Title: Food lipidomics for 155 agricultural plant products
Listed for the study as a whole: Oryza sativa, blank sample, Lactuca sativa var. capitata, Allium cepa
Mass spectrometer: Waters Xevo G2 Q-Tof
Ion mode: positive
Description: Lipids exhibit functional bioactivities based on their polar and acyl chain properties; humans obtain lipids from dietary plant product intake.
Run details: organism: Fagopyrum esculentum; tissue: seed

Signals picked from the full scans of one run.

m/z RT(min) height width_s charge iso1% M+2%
592.462 3.27 6.3e3 3 - - -
597.413 3.27 6.1e3 3 1 35 -
395.367 3.27 2.2e3 4 - - -
471.396 3.30 2.2e3 4 - - -
533.384 3.34 3.2e3 4 - - -
580.456 3.36 7.3e3 4 - - -
585.413 3.36 6.7e3 4 1 25 -
383.367 3.36 2.6e3 4 - - -
798.567 3.38 2.6e3 3 - - -
312.326 3.39 2.4e3 3 - - -
338.342 3.44 2.8e5 5 1 25 3
675.675 3.44 7.8e4 5 1 47 -
594.473 3.48 4.9e4 6 - - -
397.382 3.48 1.7e4 6 - - -
599.427 3.48 1.3e4 7 - - -
409.327 3.48 3.9e3 7 - - -
419.316 3.57 3.5e4 12 1 30 6
800.577 3.58 4.5e3 7 1 38 16
568.427 3.58 4.2e3 6 1 59 -
441.298 3.60 2.6e3 14 - - -
399.347 3.61 8.8e3 12 1 32 -
339.326 3.62 3.2e3 5 - - -
740.523 3.64 3.1e3 4 - - -
850.548 3.65 2.6e3 4 - - -
499.426 3.67 2.3e4 4 1 37 -
433.334 3.67 2.7e3 9 - - -
227.131 3.67 2.0e3 11 - - -
876.561 3.69 1.5e4 4 1 51 11
881.516 3.69 3.5e3 5 - - -
859.529 3.69 2.8e3 5 - - -
488.394 3.69 2.8e3 4 - - -
227.128 3.69 2.4e3 49 - - -
433.369 3.74 2.4e3 4 - - -
392.286 3.75 3.8e3 34 1 23 -
732.562 3.77 2.0e3 5 - - -
431.351 3.80 1.3e4 5 1 34 -
340.356 3.80 6.6e3 5 - - -
788.550 3.80 2.2e3 3 - - -
427.393 3.82 2.1e4 4 1 32 -
852.560 3.84 6.1e4 8 1 49 -
